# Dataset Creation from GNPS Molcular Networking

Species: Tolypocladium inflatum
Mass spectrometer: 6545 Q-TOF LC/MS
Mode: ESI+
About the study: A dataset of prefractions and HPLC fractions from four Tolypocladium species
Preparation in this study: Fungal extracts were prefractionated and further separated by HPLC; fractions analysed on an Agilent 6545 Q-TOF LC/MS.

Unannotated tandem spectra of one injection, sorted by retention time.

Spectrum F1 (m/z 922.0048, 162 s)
922.0092 1000
565.9649 330
789.9794 204
229.9184 189
677.9811 135
809.0074 128
543.9578 107
790.9906 78
453.9402 66
678.9899 61
584.9523 45

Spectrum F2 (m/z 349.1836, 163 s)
349.1792 1000
90.9747 305
87.0445 265
119.0464 235
236.8598 192
262.8553 185
160.1171 136
187.1455 131
225.1637 71
199.1612 48
250.8502 44

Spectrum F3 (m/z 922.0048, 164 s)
922.0097 1000
907.7682 246
876.9009 13

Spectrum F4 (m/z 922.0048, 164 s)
922.0090 1000
789.9828 287
347.9878 271
677.9816 109
288.0009 99
523.9568 49

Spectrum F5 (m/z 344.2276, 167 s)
177.1108 1000
187.1076 543
199.1062 477
89.0573 405
135.0904 376
177.0898 302
326.7962 299
172.0968 216
289.1410 183
133.0855 157
224.1482 64

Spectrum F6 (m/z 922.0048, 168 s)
922.0046 1000
677.9667 81

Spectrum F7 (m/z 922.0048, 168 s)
922.0025 1000
677.9762 73
755.2826 71
431.9276 49

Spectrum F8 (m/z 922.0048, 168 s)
922.0081 1000
789.9847 234
677.9615 196
677.9219 110
525.9562 83
790.9808 56
321.9231 47
657.9661 43
807.9889 41
769.9703 31
250.9080 27
453.9396 23
657.9943 22
901.8843 18

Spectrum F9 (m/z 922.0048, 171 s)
922.0109 1000
320.9154 198
765.2938 81
329.9846 80
789.9843 78
677.9762 32
454.4951 31
288.0009 16

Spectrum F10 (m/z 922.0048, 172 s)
922.0020 1000
226.9964 119
789.9947 81
320.9175 42

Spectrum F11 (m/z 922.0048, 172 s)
922.0076 1000
789.9827 823
348.9665 437
229.9169 431
516.9651 264
677.9821 235
453.9014 232
523.9578 185
678.9712 174
627.3215 155
362.9193 128
452.9259 101
453.9396 59
565.9550 48

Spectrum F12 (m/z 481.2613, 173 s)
481.2569 1000
242.1105 248
177.1102 156
401.1175 156
435.1301 125
441.7943 77
465.8181 73

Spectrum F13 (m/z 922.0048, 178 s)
922.0035 1000
789.9900 582
677.9769 357
321.9287 233
362.9212 228
371.9629 222
415.1699 188
790.9930 179
433.9455 172
229.9182 124
379.0205 100
341.9395 74
919.9393 61
474.9416 54

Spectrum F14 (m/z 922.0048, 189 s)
922.0065 1000
389.1305 164
51.0369 107
789.9835 82
379.0404 19

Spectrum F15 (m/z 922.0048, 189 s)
922.0044 1000
789.9827 521
677.9765 264
154.9971 189
227.9257 169
321.9299 121
453.9400 119
657.9714 112
516.3494 64
675.9785 58
433.9316 50
584.3725 49
182.9608 45
298.9842 44

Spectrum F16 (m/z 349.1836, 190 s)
349.1811 1000
90.9744 271
153.0908 250
221.1171 167
285.1805 146
267.1728 102
219.1039 98
236.9368 85
253.0735 76
287.1992 74
308.2609 70
306.2017 60
305.1276 33

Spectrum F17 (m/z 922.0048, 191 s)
922.0051 1000
815.9980 76
859.5748 22

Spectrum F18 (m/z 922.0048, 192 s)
922.0087 1000
111.9740 189
479.3028 172
102.0658 132
339.9325 118
790.7267 98
796.3456 66
250.9095 52
462.0004 49

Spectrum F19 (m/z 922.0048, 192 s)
922.0011 1000
789.9889 562
677.9764 256
258.9581 224
678.9751 192
95.0090 141
657.9772 105
291.9359 91
585.9617 91
679.9836 84
789.2419 81
867.6783 79
543.9594 71
237.9468 50

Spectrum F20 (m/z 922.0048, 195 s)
922.0020 1000
677.9747 621
236.0540 417
319.9309 347
248.9119 239
65.0224 228
555.1531 187
428.9863 180
340.9229 179
789.9841 173
543.9564 135
565.9632 121
790.9857 90
135.0386 76

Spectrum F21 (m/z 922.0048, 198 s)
922.0051 1000
499.0429 59
761.9806 29

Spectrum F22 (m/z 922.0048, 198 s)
922.0061 1000
789.9841 524
154.0883 365
439.0747 181
619.3067 153
808.9472 151
95.0096 147
124.0728 100
479.2791 94
657.9774 68
453.9619 58
731.1616 44
679.0533 40
790.5411 39

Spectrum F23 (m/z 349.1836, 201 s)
349.1862 1000
202.0441 428
236.9065 197
117.0895 187
285.1820 164
225.1586 163
242.1593 128
259.2074 117
330.8416 97
315.1992 75
221.1201 28

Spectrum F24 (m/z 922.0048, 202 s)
922.0088 1000
238.9530 108
250.9128 107
678.9804 80
677.9861 67

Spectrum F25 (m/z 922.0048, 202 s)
922.0130 1000
789.9916 612
125.9886 325
790.9952 267
433.9374 227
677.9747 218
525.9637 198
198.9588 175
543.9614 161
678.9726 109
534.0115 79
809.3526 49
566.5090 37

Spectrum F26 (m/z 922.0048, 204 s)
922.0019 1000
433.9323 113
633.7336 74
854.6860 53
298.0969 20

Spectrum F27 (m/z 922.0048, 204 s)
922.0116 1000
236.9576 187
565.9566 123
675.9783 63
677.9672 45
590.9855 35

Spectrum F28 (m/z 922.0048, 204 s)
922.0015 1000
789.9853 702
453.9413 388
319.9315 378
678.9724 342
454.9274 270
229.9184 218
250.9107 186
574.0032 163
432.9252 149
659.7772 141
677.9833 136
455.9298 129
238.9523 120

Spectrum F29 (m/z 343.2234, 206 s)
129.0676 1000
143.0828 916
81.0688 859
170.0657 759
172.8886 571
251.1808 521
142.0772 471
116.0618 463
210.1398 418
55.0568 382
279.8474 302
195.1141 235
154.0782 203
127.0555 134

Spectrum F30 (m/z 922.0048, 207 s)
922.0101 1000
677.9811 450
789.9851 351
221.9475 333
675.9723 300
565.9637 217
453.9485 208
649.2342 176
678.9767 158
300.9041 150
175.9923 105
620.6633 92
545.9550 91
679.9695 91
